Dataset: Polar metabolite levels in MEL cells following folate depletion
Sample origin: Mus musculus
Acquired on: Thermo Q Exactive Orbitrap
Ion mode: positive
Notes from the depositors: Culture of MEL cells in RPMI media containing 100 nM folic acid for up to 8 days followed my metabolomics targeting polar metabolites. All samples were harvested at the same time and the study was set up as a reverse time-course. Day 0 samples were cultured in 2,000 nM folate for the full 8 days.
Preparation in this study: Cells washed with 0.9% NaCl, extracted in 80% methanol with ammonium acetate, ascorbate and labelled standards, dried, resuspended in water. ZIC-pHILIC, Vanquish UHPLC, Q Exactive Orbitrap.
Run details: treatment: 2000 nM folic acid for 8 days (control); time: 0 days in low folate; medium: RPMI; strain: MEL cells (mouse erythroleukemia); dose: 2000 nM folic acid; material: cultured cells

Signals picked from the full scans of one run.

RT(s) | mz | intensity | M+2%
364 | 137.046 | 3.7e5 | -
364 | 745.592 | 6.4e4 | -
364 | 262.144 | 6.1e4 | -
364 | 359.290 | 5.5e4 | -
364 | 372.154 | 5.4e4 | -
365 | 252.102 | 1.3e5 | -
365 | 291.070 | 8.1e4 | -
365 | 774.634 | 7.6e4 | -
365 | 168.150 | 6.7e4 | -
365 | 366.187 | 6.5e4 | -
365 | 399.347 | 6.2e4 | -
365 | 129.066 | 6.1e4 | -
367 | 252.119 | 7.8e4 | -
367 | 148.025 | 5.8e4 | -
367 | 173.128 | 5.8e4 | -
367 | 258.170 | 5.5e4 | -
368 | 246.133 | 7.7e4 | -
368 | 162.132 | 7.3e4 | -
368 | 127.087 | 6.9e4 | -
368 | 158.081 | 6.3e4 | -
368 | 681.482 | 6.2e4 | -
369 | 269.088 | 2.3e5 | -
369 | 162.084 | 2.3e5 | -
369 | 273.048 | 5.3e4 | -
371 | 290.269 | 9.5e4 | -
371 | 118.091 | 6.8e4 | -
371 | 203.183 | 6.5e4 | -
371 | 283.190 | 5.9e4 | -
371 | 246.170 | 5.7e4 | -
372 | 196.072 | 6.9e4 | -
374 | 155.107 | 6.8e4 | -
374 | 201.087 | 5.5e4 | -
375 | 180.102 | 6.8e4 | -
377 | 257.153 | 6.0e4 | -
377 | 172.097 | 5.4e4 | -
377 | 170.118 | 5.3e4 | -
378 | 199.180 | 2.6e5 | -
378 | 236.164 | 5.9e4 | -
381 | 189.074 | 1.2e5 | -
381 | 215.131 | 1.1e5 | -
